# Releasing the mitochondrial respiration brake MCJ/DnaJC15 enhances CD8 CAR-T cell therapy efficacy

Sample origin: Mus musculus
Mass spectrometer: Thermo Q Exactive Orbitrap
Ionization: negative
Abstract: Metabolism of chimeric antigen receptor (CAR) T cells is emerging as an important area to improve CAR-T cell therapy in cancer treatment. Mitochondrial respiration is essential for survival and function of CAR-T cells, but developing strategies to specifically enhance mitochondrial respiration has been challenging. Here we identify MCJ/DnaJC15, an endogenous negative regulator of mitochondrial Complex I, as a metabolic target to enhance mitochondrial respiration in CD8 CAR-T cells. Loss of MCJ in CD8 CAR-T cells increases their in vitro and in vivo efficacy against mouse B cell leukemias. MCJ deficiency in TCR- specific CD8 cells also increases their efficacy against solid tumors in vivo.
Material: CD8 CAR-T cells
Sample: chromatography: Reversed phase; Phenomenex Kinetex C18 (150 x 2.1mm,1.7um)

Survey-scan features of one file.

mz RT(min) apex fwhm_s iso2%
776.553 3.17 5.8e4 4 -
628.339 3.17 5.8e4 4 -
367.269 3.18 2.3e5 15 -
369.259 3.18 1.7e5 42 -
365.279 3.18 9.4e4 4 -
404.328 3.18 7.7e4 15 -
173.118 3.18 7.1e4 9 -
823.645 3.18 7.0e4 11 -
611.544 3.18 4.4e5 3 -
94.981 3.18 1.8e5 26 -
68.996 3.18 1.2e5 9 -
755.641 3.18 7.8e4 3 -
538.377 3.18 6.2e4 14 -
716.524 3.18 5.6e4 2 -
731.436 3.19 6.9e4 11 -
389.293 3.19 2.3e5 9 -
97.328 3.19 1.1e5 4 -
139.040 3.19 6.2e4 13 -
514.359 3.19 7.3e4 21 -
398.258 3.19 6.2e4 4 -
443.356 3.19 5.7e4 3 -
353.228 3.19 5.6e4 5 -
147.066 3.20 6.4e4 2 -
330.292 3.20 6.3e4 5 -
417.322 3.20 6.1e4 4 -
392.317 3.20 9.6e4 9 -
167.035 3.20 6.4e4 3 -
171.030 3.20 5.4e4 2 -
369.269 3.21 1.1e5 4 -
115.076 3.21 5.7e4 6 -
199.090 3.21 5.6e4 2 -
596.348 3.22 1.0e5 22 -
97.328 3.22 9.7e4 2 -
213.150 3.22 7.0e4 6 -
399.948 3.22 6.8e4 23 -
962.469 3.22 6.3e4 5 -
239.092 3.22 6.2e4 4 -
389.274 3.22 6.1e4 8 -
521.387 3.23 7.6e4 11 -
611.384 3.23 6.4e4 20 -
111.045 3.23 5.5e4 5 -
160.937 3.23 1.3e5 4 -
126.965 3.24 5.7e5 18 -
78.919 3.24 4.1e5 6 -
144.923 3.24 8.0e4 5 -
539.390 3.24 5.7e4 5 -
97.328 3.24 9.2e4 3 -
213.015 3.24 6.1e4 3 -
375.277 3.25 9.1e4 8 -
116.926 3.26 4.1e5 5 -
369.268 3.26 1.1e5 3 -
365.280 3.26 8.4e4 3 -
259.119 3.26 6.3e4 9 -
446.170 3.26 6.2e4 10 -
509.386 3.26 5.5e4 9 -
367.271 3.27 1.5e5 2 -
936.544 3.27 6.6e4 8 -
785.670 3.27 5.8e4 5 -
445.372 3.27 5.7e4 13 -
207.106 3.28 1.6e5 6 -
588.342 3.28 7.9e4 8 -
389.286 3.28 6.6e4 4 -
736.162 3.28 1.5e5 9 -
160.937 3.28 1.5e5 7 -
179.056 3.28 1.1e5 8 -
151.040 3.28 7.6e4 4 -
912.501 3.28 6.7e4 7 -
389.335 3.28 5.4e4 2 -
369.267 3.29 6.6e4 3 -
97.328 3.29 8.9e4 2 -
253.075 3.29 6.7e4 8 -
525.201 3.29 6.6e4 3 -
403.306 3.30 1.1e5 4 -
257.139 3.30 7.2e4 6 -
165.041 3.30 1.5e5 8 -
393.278 3.31 3.3e5 4 -
201.957 3.31 1.3e5 27 -
743.194 3.31 6.2e4 2 -
920.550 3.31 5.7e4 5 -
395.275 3.31 1.1e5 4 -
127.948 3.31 9.5e4 6 -
248.973 3.31 6.0e4 16 -
105.038 3.32 9.5e4 8 -
97.328 3.32 8.3e4 2 -
600.547 3.32 7.9e4 3 -
417.322 3.32 2.6e5 4 -
394.281 3.32 9.3e4 4 -
212.979 3.32 5.5e4 6 -
761.581 3.32 5.9e4 7 -
733.165 3.33 3.2e5 10 77
737.160 3.33 9.6e4 7 -
773.534 3.33 1.0e5 11 -
134.897 3.33 6.3e4 2 -
313.079 3.34 1.1e5 12 -
115.076 3.34 5.5e4 2 -
78.919 3.35 3.6e5 1 -
389.294 3.35 1.8e5 12 -
830.519 3.35 6.6e4 20 -
882.510 3.35 6.2e4 9 -
369.268 3.35 9.5e4 10 -
140.986 3.37 7.6e4 15 -
281.140 3.37 6.3e4 6 -
155.035 3.37 5.8e4 14 -
135.971 3.37 4.1e5 81 -
180.034 3.37 2.5e5 3 -
135.895 3.38 5.0e5 26 -
365.280 3.38 8.3e4 8 -
97.328 3.38 8.2e4 1 -
823.645 3.38 5.8e4 6 -
429.214 3.38 5.8e4 1 -
80.917 3.38 4.1e5 4 -
599.544 3.38 1.2e5 5 -
837.511 3.38 5.8e4 5 -
134.897 3.39 9.3e4 3 -
292.203 3.39 6.9e4 15 -
936.546 3.39 6.9e4 6 -
614.358 3.39 6.1e4 2 -
680.478 3.39 5.6e4 3 -
270.252 3.39 1.1e5 4 -
126.965 3.40 5.1e5 4 -
134.865 3.40 7.2e4 7 -
112.986 3.41 5.7e5 5 -
207.106 3.41 1.9e5 9 -
137.892 3.41 1.7e5 28 -
269.249 3.41 4.7e5 5 -
389.293 3.41 1.9e5 8 -
571.325 3.41 1.8e5 18 -
421.148 3.41 1.8e5 21 -
160.937 3.41 1.7e5 14 -
153.869 3.41 1.1e5 9 -
731.436 3.41 5.9e4 14 -
180.034 3.42 2.6e5 14 -
79.957 3.42 6.9e4 13 -
194.906 3.43 1.2e5 33 -
267.144 3.43 5.8e4 34 -
409.291 3.43 5.7e4 4 -
771.501 3.43 6.3e4 15 -
585.360 3.43 5.6e4 4 -
353.228 3.43 5.5e4 2 -
854.518 3.43 5.4e4 8 -
134.897 3.44 9.3e4 3 -
82.972 3.44 8.9e4 28 -
214.859 3.45 1.2e5 14 -
261.057 3.45 5.7e4 24 -
118.933 3.45 4.8e5 18 -
159.942 3.45 1.3e5 34 -
468.290 3.45 6.5e4 7 -
204.967 3.45 6.5e4 3 -
287.994 3.45 6.2e4 7 -
135.895 3.46 5.0e5 3 -
217.854 3.46 2.3e5 31 -
273.075 3.46 1.3e5 18 -
105.960 3.46 1.2e5 31 -
295.264 3.46 1.1e5 4 -
369.268 3.46 7.5e4 4 -
748.528 3.46 7.1e4 8 -
381.260 3.46 5.7e4 6 -
163.040 3.46 5.5e4 6 -
488.271 3.46 5.5e4 3 -
138.890 3.47 5.8e4 24 -
389.288 3.47 5.4e4 2 -
135.043 3.47 7.0e4 14 -
159.939 3.48 5.9e5 46 -
151.040 3.48 6.1e4 11 -
299.259 3.49 6.3e4 17 -
80.917 3.49 4.0e5 51 -
241.108 3.49 7.1e4 6 -
132.900 3.50 2.2e5 42 -
97.328 3.50 6.9e4 4 -
365.280 3.50 6.7e4 2 -
112.986 3.51 6.1e5 2 -
569.329 3.51 3.5e5 26 -
99.926 3.51 2.6e5 38 -
160.911 3.51 1.1e5 7 -
161.100 3.51 6.4e4 9 -
509.386 3.51 5.4e4 8 -
141.019 3.51 7.8e4 5 -
538.377 3.51 6.6e4 6 -
218.852 3.51 6.1e4 26 -
95.976 3.51 6.0e4 23 -
135.895 3.51 5.1e5 15 -
132.868 3.51 1.3e5 25 -
213.015 3.51 6.5e4 15 -
369.267 3.52 6.9e4 5 -
156.945 3.52 2.6e5 42 -
197.077 3.52 5.6e4 4 -
161.914 3.53 3.4e5 32 -
366.218 3.53 8.2e4 4 -
349.091 3.53 7.9e4 26 -
446.170 3.53 6.1e4 6 -
818.591 3.53 6.1e4 12 -
202.970 3.53 1.3e5 11 -
399.252 3.53 6.6e4 18 -
94.925 3.53 6.4e4 14 -
78.919 3.54 4.3e5 84 -
119.947 3.54 5.7e4 25 -
134.897 3.54 6.1e4 1 -
401.141 3.55 1.5e5 29 -
345.168 3.55 1.1e5 8 -
516.956 3.55 6.2e4 5 -
114.949 3.55 1.9e5 37 -
97.328 3.55 6.8e4 2 -
174.934 3.55 6.1e4 12 -
342.178 3.56 4.2e5 22 -
80.975 3.56 1.2e5 32 -
585.351 3.56 5.6e4 5 -
229.067 3.56 1.0e5 13 -
155.866 3.56 8.0e4 23 -
276.058 3.56 7.0e4 5 -
215.051 3.56 6.4e4 7 -
341.196 3.56 6.1e4 25 -
700.529 3.56 5.7e4 1 -
344.170 3.57 8.3e4 14 -
369.268 3.58 8.7e4 9 -
572.328 3.58 5.5e4 20 -
178.067 3.59 2.1e5 15 -
513.366 3.59 1.5e5 23 -
477.372 3.59 6.1e4 9 -
277.051 3.60 3.0e5 27 -
342.173 3.60 2.5e5 9 -
92.928 3.60 9.0e4 22 -
353.228 3.61 5.7e4 6 -
126.965 3.61 5.5e5 17 -
123.902 3.61 7.5e4 12 -
488.271 3.61 7.1e4 5 -
366.222 3.62 2.3e5 11 -
207.106 3.62 1.9e5 5 -
192.083 3.62 1.4e5 13 -
97.328 3.62 7.4e4 4 -
677.550 3.62 2.4e5 21 -
347.094 3.62 1.5e5 24 -
514.359 3.62 7.1e4 7 -
403.138 3.63 8.3e4 7 -
655.456 3.63 7.8e4 12 -
537.394 3.63 6.9e4 10 -
379.244 3.63 6.1e4 15 -
411.234 3.63 6.0e4 16 -
433.167 3.63 6.4e4 11 -
145.087 3.63 5.5e4 8 -
160.943 3.64 6.5e4 4 -
389.287 3.64 5.8e4 2 -
679.547 3.64 9.0e4 6 -
817.580 3.64 7.6e4 2 -
239.129 3.64 6.4e4 7 -
822.649 3.65 8.1e4 12 -
276.054 3.65 8.1e4 8 -
78.986 3.65 6.1e4 15 -
173.118 3.65 6.0e4 11 -
207.106 3.66 2.5e5 2 -
160.937 3.66 1.3e5 1 -
97.328 3.66 8.7e4 2 -
426.187 3.66 8.4e4 6 -
343.177 3.66 6.9e4 17 -
344.175 3.66 1.8e5 19 -
351.231 3.66 1.4e5 25 -
127.040 3.66 1.1e5 11 -
281.129 3.66 9.7e4 12 -
139.040 3.66 5.9e4 9 -
821.647 3.67 1.3e5 12 -
547.422 3.67 6.9e4 9 -
215.051 3.67 5.6e4 1 -
392.317 3.67 1.0e5 9 -
666.399 3.67 5.5e4 6 -
87.009 3.68 4.7e5 8 -
155.002 3.68 1.5e5 7 -
316.258 3.68 1.0e5 5 -
727.548 3.68 7.0e4 3 -
802.503 3.68 6.3e4 5 -
132.923 3.68 6.0e4 26 -
207.106 3.69 2.3e5 1 -
371.138 3.69 1.6e5 9 -
253.217 3.69 6.7e4 4 -
776.553 3.69 6.4e4 4 -
281.139 3.69 5.7e4 2 -
229.145 3.69 5.6e4 1 -
167.035 3.69 5.6e4 8 -
629.368 3.69 5.5e4 4 -
307.194 3.69 1.8e5 9 -
403.289 3.69 1.3e5 6 -
111.009 3.69 1.2e5 8 -
114.020 3.69 1.0e5 9 -
97.981 3.69 9.8e4 6 -
654.461 3.69 8.6e4 16 -
842.592 3.69 5.6e4 2 -
586.315 3.69 5.6e4 4 -
87.009 3.69 5.3e5 2 -
83.025 3.69 1.5e5 1 -
154.051 3.69 5.6e4 2 -
516.391 3.70 1.6e5 8 -
299.259 3.70 8.1e4 5 -
288.072 3.70 6.6e4 3 -
98.025 3.70 6.0e4 12 -
425.185 3.70 4.7e5 8 -
419.152 3.70 3.4e5 27 -
653.459 3.70 1.8e5 19 -
306.197 3.70 1.5e5 7 -
85.029 3.70 1.3e5 14 -
97.328 3.70 1.1e5 3 -
509.458 3.70 8.5e4 6 -
611.383 3.70 7.5e4 4 -
187.134 3.70 6.6e4 3 -
115.076 3.70 6.5e4 11 -
556.305 3.70 6.2e4 4 -
227.015 3.70 6.0e4 16 -
383.175 3.70 5.6e4 2 -
786.493 3.70 5.5e4 4 -
473.385 3.71 5.9e5 9 -
593.373 3.71 5.6e5 8 -
449.294 3.71 3.5e5 8 -
389.292 3.71 2.6e5 9 -
570.466 3.71 2.2e5 5 34
418.344 3.71 1.8e5 6 -
171.048 3.71 1.6e5 9 -
701.594 3.71 1.4e5 6 -
227.202 3.71 1.3e5 9 -
785.670 3.71 1.2e5 5 -
389.331 3.71 1.2e5 6 -
171.139 3.71 9.6e4 6 -
618.484 3.71 9.1e4 5 -
417.322 3.71 8.1e4 8 -
311.296 3.71 6.6e4 3 -
823.645 3.71 6.5e4 8 -
299.099 3.71 4.2e5 24 -
372.294 3.71 1.8e5 7 -
586.532 3.71 1.2e5 6 -
468.290 3.71 1.1e5 2 -
465.307 3.71 9.6e4 6 -
461.349 3.71 9.5e4 6 -
594.510 3.71 7.8e4 4 -
369.268 3.71 7.8e4 4 -
389.335 3.71 7.0e4 5 -
393.278 3.71 6.7e4 3 -
228.991 3.71 6.7e4 4 -
265.144 3.71 5.8e4 9 -
185.082 3.72 1.2e5 11 -
223.118 3.72 8.6e4 8 -
113.061 3.72 7.4e4 4 -
227.041 3.72 7.0e4 9 -
163.040 3.72 6.6e4 4 -
459.351 3.72 5.6e4 3 -
237.098 3.72 1.5e5 8 -
255.088 3.72 1.4e5 13 -
561.438 3.72 1.1e5 7 -
222.121 3.72 1.0e5 7 -
175.080 3.72 1.0e5 16 -
72.993 3.73 2.6e5 9 -
389.296 3.73 1.3e5 2 -
378.294 3.73 1.2e5 4 -
213.077 3.73 1.1e5 4 -
79.030 3.73 1.1e5 6 -
241.217 3.73 1.0e5 5 -
199.170 3.73 7.4e4 6 -
155.071 3.73 6.6e4 6 -
211.098 3.73 5.6e4 3 -
411.170 3.73 2.7e5 5 -
389.294 3.73 2.3e5 7 -
161.100 3.73 1.0e5 6 -
242.176 3.73 8.1e4 3 -
100.004 3.73 7.1e4 9 -
213.113 3.73 6.8e4 3 -
445.372 3.73 4.3e5 2 -
403.325 3.73 4.0e5 4 -
329.288 3.73 3.7e5 5 -
757.657 3.73 3.1e5 2 -
173.046 3.73 2.4e5 8 -
116.932 3.73 2.1e5 4 -
97.066 3.73 1.5e5 4 -
617.482 3.73 1.5e5 8 -
523.349 3.73 1.3e5 2 -
157.051 3.73 1.2e5 7 -
164.035 3.73 1.1e5 4 -
91.004 3.73 1.1e5 1 -
297.244 3.73 1.0e5 9 -
357.123 3.73 1.0e5 4 -
99.045 3.73 9.7e4 4 -
828.503 3.73 9.2e4 4 -
257.139 3.73 9.0e4 11 -
227.129 3.73 9.0e4 10 -
87.020 3.73 8.6e4 2 -
962.470 3.73 8.4e4 4 -
209.118 3.73 8.2e4 16 -
93.824 3.73 7.8e4 3 -
285.083 3.74 5.3e5 4 -
207.106 3.74 4.2e5 4 -
579.358 3.74 3.7e5 4 -
221.082 3.74 3.7e5 4 -
329.270 3.74 3.2e5 3 -
589.469 3.74 3.0e5 2 -
101.024 3.74 2.9e5 5 -
453.271 3.74 2.5e5 4 -
187.061 3.74 2.0e5 3 -
117.056 3.74 1.8e5 2 -
245.103 3.74 1.7e5 4 -
795.501 3.74 1.4e5 3 -
143.071 3.74 1.4e5 4 -
217.072 3.74 1.3e5 5 -
687.578 3.74 1.2e5 4 -
217.108 3.74 1.1e5 7 -
143.035 3.74 1.1e5 4 -
241.108 3.74 1.0e5 6 -
